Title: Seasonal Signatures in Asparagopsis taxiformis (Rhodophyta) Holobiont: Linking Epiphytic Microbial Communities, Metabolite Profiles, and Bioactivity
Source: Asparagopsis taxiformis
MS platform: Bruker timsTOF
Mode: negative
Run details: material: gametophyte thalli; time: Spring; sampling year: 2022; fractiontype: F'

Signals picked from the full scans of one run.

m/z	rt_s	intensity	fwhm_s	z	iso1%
451.2068	493	8.2e4	9	1	22
487.1836	493	6.7e4	9	1	24
511.2281	493	5.3e4	9	1	25
497.2123	493	2.7e4	9	1	26
533.1316	493	6.2e3	9	-	-
165.0414	493	5.2e3	6	-	-
447.3691	493	4.8e3	5	-	-
431.3020	494	1.1e4	11	-	-
253.2177	496	7.2e5	11	1	17
205.1600	497	2.2e5	7	1	16
281.2492	497	2.0e4	14	1	21
503.3956	497	5.4e3	25	1	33
573.2656	500	9.8e3	11	1	24
571.2685	500	8.7e3	12	1	31
291.1972	501	2.5e4	8	-	-
435.2759	501	8.3e3	6	-	-
387.3484	501	5.0e3	6	-	-
126.9051	503	7.7e5	50	-	-
535.1698	503	4.9e4	9	1	24
499.1935	503	2.0e4	8	1	21
172.9107	503	1.5e4	14	-	-
559.2147	503	1.4e4	9	1	26
545.1992	503	9.2e3	14	1	30
186.9265	503	7.1e3	10	-	-
303.2334	506	5.0e5	6	1	21
259.2436	506	5.6e3	7	-	-
413.2919	506	4.7e3	9	-	-
241.2176	508	3.2e5	7	1	16
415.0909	509	1.0e4	7	-	-
437.0729	509	9.5e3	7	-	-
451.0677	509	5.4e3	7	-	-
473.0500	509	5.3e3	7	-	-
279.2334	512	1.7e5	8	1	21
301.2177	512	1.0e5	10	1	23
353.3065	512	3.1e4	9	1	26
481.3536	512	1.9e4	8	1	29
369.2651	514	3.2e4	6	1	21
387.2758	514	8.5e3	10	-	-
140.9865	514	4.9e3	9	-	-
336.3275	517	4.8e3	5	-	-
